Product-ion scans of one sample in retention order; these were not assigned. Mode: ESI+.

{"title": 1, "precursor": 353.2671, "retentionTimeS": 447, "ms2": [[128.954,15],[147.047,9],[177.021,17],[199.028,37],[200.864,30],[217.036,22],[287.230,21],[294.140,22],[295.085,18],[305.242,23],[308.941,23],[311.150,20],[320.690,16],[329.211,24],[331.295,20],[349.340,11],[353.272,100]]}

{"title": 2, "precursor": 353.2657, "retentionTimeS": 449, "ms2": [[109.103,43],[111.080,32],[131.003,37],[149.093,38],[195.205,36],[216.924,39],[217.036,36],[219.032,28],[219.058,42],[226.942,29],[235.045,19],[265.113,41],[310.015,42],[313.159,19],[329.160,87],[329.200,32],[338.224,37],[349.318,37],[349.385,47],[351.208,29],[351.245,27],[353.262,100]]}

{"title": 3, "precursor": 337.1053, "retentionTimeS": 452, "ms2": [[107.968,16],[125.036,30],[140.071,27],[151.093,28],[183.097,18],[203.062,20],[208.135,19],[265.262,23],[315.058,28],[319.282,24],[337.105,100]]}

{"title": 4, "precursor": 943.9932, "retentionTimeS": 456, "ms2": [[140.069,27],[159.079,40],[278.905,30],[284.269,22],[327.216,31],[330.247,31],[378.334,36],[380.794,30],[404.740,23],[411.222,40],[424.750,40],[463.711,27],[480.787,22],[529.275,33],[551.800,29],[599.037,24],[636.385,36],[652.097,23],[707.592,24],[771.548,26],[887.515,28],[943.992,100]]}

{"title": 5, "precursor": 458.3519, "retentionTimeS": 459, "ms2": [[90.974,34],[182.103,45],[199.093,31],[267.859,21],[292.989,22],[300.805,23],[316.980,21],[322.890,23],[331.053,36],[340.718,34],[357.318,23],[373.271,25],[390.789,23],[393.044,22],[411.390,26],[421.050,21],[428.840,23],[442.299,22],[443.202,36],[454.464,24],[455.952,22],[458.350,100]]}

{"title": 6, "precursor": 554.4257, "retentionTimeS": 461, "ms2": [[102.067,40],[133.087,92],[146.096,42],[155.097,44],[186.117,47],[188.105,39],[205.110,39],[254.139,42],[269.135,45],[327.251,44],[344.261,39],[353.215,38],[420.875,38],[453.278,44],[471.367,49],[485.326,39],[529.014,40],[537.424,49],[538.406,38],[548.059,38],[549.692,40],[554.426,100]]}

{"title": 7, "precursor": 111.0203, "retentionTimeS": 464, "ms2": [[88.001,10],[88.022,72],[91.858,11],[97.008,42],[97.025,30],[106.015,100],[109.016,25]]}

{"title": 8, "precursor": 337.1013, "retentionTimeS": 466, "ms2": [[159.093,71],[184.901,53],[201.055,86],[224.130,88],[272.882,100],[299.909,67],[319.292,67],[335.221,59]]}

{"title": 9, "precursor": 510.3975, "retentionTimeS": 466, "ms2": [[89.058,23],[133.087,100],[141.166,23],[177.112,41],[238.922,26],[271.266,22],[301.272,24],[314.320,41],[363.787,23],[366.781,23],[408.970,22],[409.964,24],[426.953,27],[431.929,23],[434.370,28],[463.265,23],[467.257,23],[493.389,29],[504.688,24],[505.662,31],[506.664,28],[510.401,37]]}

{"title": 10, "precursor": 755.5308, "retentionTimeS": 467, "ms2": [[89.060,43],[102.069,28],[117.086,24],[127.150,23],[133.084,36],[140.071,24],[153.160,24],[169.198,28],[173.078,22],[177.109,38],[199.132,25],[219.129,24],[221.136,29],[257.150,25],[262.865,28],[327.194,24],[363.788,27],[546.736,24],[710.244,23],[747.008,39],[749.995,22],[755.524,100]]}

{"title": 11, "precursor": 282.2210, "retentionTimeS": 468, "ms2": [[96.088,8],[134.099,7],[135.096,9],[149.132,13],[168.924,8],[210.130,18],[211.851,4],[254.889,6],[282.223,100]]}

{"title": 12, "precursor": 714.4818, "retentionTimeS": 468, "ms2": [[85.102,16],[87.046,25],[117.093,15],[118.089,18],[124.079,32],[133.087,28],[177.114,29],[182.901,15],[190.906,16],[221.133,16],[269.286,20],[276.147,17],[279.799,16],[416.275,16],[523.278,16],[702.987,16],[703.036,16],[704.022,20],[706.467,21],[711.502,100],[712.005,66],[714.478,41]]}

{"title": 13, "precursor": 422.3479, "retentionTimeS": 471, "ms2": [[161.023,37],[184.896,33],[205.109,38],[211.239,45],[223.129,33],[239.150,39],[240.857,37],[271.266,38],[299.831,39],[313.289,39],[315.277,35],[337.194,33],[360.150,33],[366.272,35],[377.318,74],[378.324,40],[399.173,28],[404.169,44],[405.309,32],[405.366,100],[406.362,35],[422.345,28]]}

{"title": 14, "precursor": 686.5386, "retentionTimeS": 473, "ms2": [[87.047,41],[113.137,38],[127.150,33],[133.084,34],[167.054,38],[178.118,36],[184.075,33],[212.161,41],[227.128,41],[241.044,41],[301.216,31],[326.903,39],[343.318,36],[360.764,34],[411.366,41],[436.773,36],[455.257,36],[517.148,38],[656.506,31],[669.620,31],[670.513,35],[686.539,100]]}

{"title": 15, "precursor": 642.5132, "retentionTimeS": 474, "ms2": [[89.060,32],[127.145,28],[133.086,27],[133.116,37],[162.907,28],[193.119,27],[273.182,38],[282.212,27],[283.275,27],[295.687,29],[329.323,25],[398.291,35],[410.310,27],[524.899,28],[581.233,33],[607.374,33],[607.470,30],[625.486,64],[625.564,30],[636.953,26],[637.484,30],[642.508,100]]}

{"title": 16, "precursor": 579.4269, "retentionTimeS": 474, "ms2": [[89.058,40],[97.104,21],[101.061,20],[133.086,100],[134.087,20],[144.078,21],[146.094,21],[177.114,29],[188.102,19],[221.135,37],[239.153,20],[265.158,23],[301.212,27],[320.252,21],[342.287,27],[427.364,25],[461.257,20],[570.910,87],[571.412,63],[573.380,34],[573.424,21],[579.431,100]]}

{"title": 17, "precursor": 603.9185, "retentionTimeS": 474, "ms2": [[89.057,37],[133.085,82],[146.094,35],[155.100,59],[177.111,40],[232.183,33],[238.158,30],[289.728,29],[295.697,52],[319.764,32],[323.190,30],[344.217,28],[430.262,29],[473.786,33],[481.310,31],[592.927,67],[593.429,40],[595.396,42],[596.405,30],[601.433,60],[601.941,76],[603.918,100]]}

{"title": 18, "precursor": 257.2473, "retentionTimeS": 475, "ms2": [[85.102,35],[89.060,61],[89.073,37],[90.967,19],[103.090,25],[111.080,30],[118.095,35],[128.028,32],[129.087,39],[135.121,30],[145.123,30],[161.136,28],[163.146,34],[173.149,35],[203.178,40],[215.128,25],[239.144,21],[257.244,100]]}

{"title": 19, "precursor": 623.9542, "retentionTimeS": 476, "ms2": [[89.060,42],[240.154,53],[257.185,58],[300.809,37],[304.700,61],[313.300,48],[326.275,36],[347.130,48],[349.170,39],[371.215,35],[377.183,35],[397.233,36],[448.719,42],[466.201,38],[562.886,54],[595.380,54],[615.419,46],[615.936,74],[616.425,51],[616.924,43],[621.460,52],[623.962,100]]}

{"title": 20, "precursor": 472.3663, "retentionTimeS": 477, "ms2": [[124.113,8],[172.110,9],[214.143,11],[284.816,9],[345.757,9],[356.905,7],[375.339,11],[376.342,12],[380.906,10],[392.367,10],[422.831,9],[423.759,9],[452.343,9],[453.346,10],[453.782,8],[454.400,8],[469.120,9],[469.986,7],[470.384,10],[470.447,8],[470.745,8],[472.367,100]]}

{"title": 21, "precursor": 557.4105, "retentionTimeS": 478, "ms2": [[89.061,100],[102.069,29],[113.130,47],[127.148,31],[145.077,33],[159.141,30],[199.129,32],[221.143,29],[243.153,30],[301.157,30],[356.064,31],[439.269,45],[445.771,33],[537.441,37],[538.437,44],[548.888,83],[549.397,51],[549.409,68],[550.428,29],[554.447,28],[555.462,40],[557.409,31]]}

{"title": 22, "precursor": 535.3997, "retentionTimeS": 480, "ms2": [[111.120,45],[117.097,53],[158.968,42],[161.081,53],[168.101,53],[177.114,100],[199.126,64],[265.165,56],[300.244,57],[341.772,51],[353.223,45],[357.341,47],[406.253,65],[414.749,49],[416.770,45],[417.249,42],[417.741,45],[497.378,44],[526.330,47],[526.890,92],[527.389,43],[529.356,51]]}

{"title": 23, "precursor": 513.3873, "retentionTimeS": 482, "ms2": [[93.074,91],[133.085,76],[144.078,81],[149.101,96],[155.095,75],[178.110,78],[199.121,81],[266.163,87],[283.168,97],[289.140,75],[295.198,82],[306.194,78],[310.834,85],[321.366,78],[357.340,73],[391.029,64],[419.364,66],[504.854,81],[504.885,100],[507.864,87],[510.392,72],[510.435,94]]}

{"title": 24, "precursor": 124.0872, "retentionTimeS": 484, "ms2": [[107.656,38],[124.087,100]]}

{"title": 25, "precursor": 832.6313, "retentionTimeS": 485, "ms2": [[82.948,25],[89.058,22],[115.112,23],[117.091,18],[127.112,21],[133.084,38],[175.132,18],[177.114,25],[214.149,22],[232.893,27],[270.720,25],[289.109,19],[320.875,19],[355.970,18],[470.771,25],[474.201,26],[642.306,23],[644.167,20],[665.798,18],[676.996,26],[715.063,18],[832.627,100]]}

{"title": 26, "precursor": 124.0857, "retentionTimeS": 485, "ms2": [[124.040,38],[124.087,100]]}

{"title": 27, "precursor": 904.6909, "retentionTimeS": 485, "ms2": [[101.095,35],[115.110,46],[173.152,41],[249.202,45],[250.924,38],[307.950,42],[315.234,32],[328.821,50],[429.326,32],[437.180,38],[450.721,32],[459.052,32],[464.070,54],[544.299,51],[548.672,48],[609.519,37],[676.665,36],[720.618,46],[867.787,35],[888.677,32],[892.533,46],[904.700,100]]}

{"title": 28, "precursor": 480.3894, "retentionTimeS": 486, "ms2": [[86.104,29],[111.118,32],[151.093,40],[154.089,31],[180.086,44],[239.150,40],[241.149,35],[261.195,33],[275.104,39],[285.336,36],[286.159,32],[312.677,30],[315.312,32],[342.780,30],[367.014,31],[381.333,32],[435.371,48],[436.366,36],[437.371,35],[463.399,31],[465.399,34],[480.390,100]]}

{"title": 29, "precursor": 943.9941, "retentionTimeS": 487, "ms2": [[163.146,62],[220.942,34],[255.238,32],[262.224,41],[268.894,30],[315.012,63],[327.219,33],[446.704,43],[465.781,34],[555.398,47],[559.232,58],[587.384,44],[617.654,40],[624.680,34],[632.355,41],[643.849,33],[644.591,33],[805.875,33],[844.504,33],[867.529,35],[933.842,33],[943.992,100]]}

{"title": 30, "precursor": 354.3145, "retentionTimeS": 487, "ms2": [[90.978,39],[99.059,79],[158.961,43],[168.112,59],[199.952,41],[212.859,40],[215.866,56],[216.919,21],[220.925,39],[226.956,53],[233.011,30],[270.226,48],[281.878,31],[284.822,37],[296.299,28],[331.301,54],[332.313,33],[334.858,45],[338.334,33],[354.316,100]]}

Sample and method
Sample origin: Homo sapiens
MS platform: maXis
Sample: material: skin swab, Armpit; method: C18 positive ESI, maXis Q-TOF; time: week 9; clinical group: healthy; treatment: personal products resumed
Dataset: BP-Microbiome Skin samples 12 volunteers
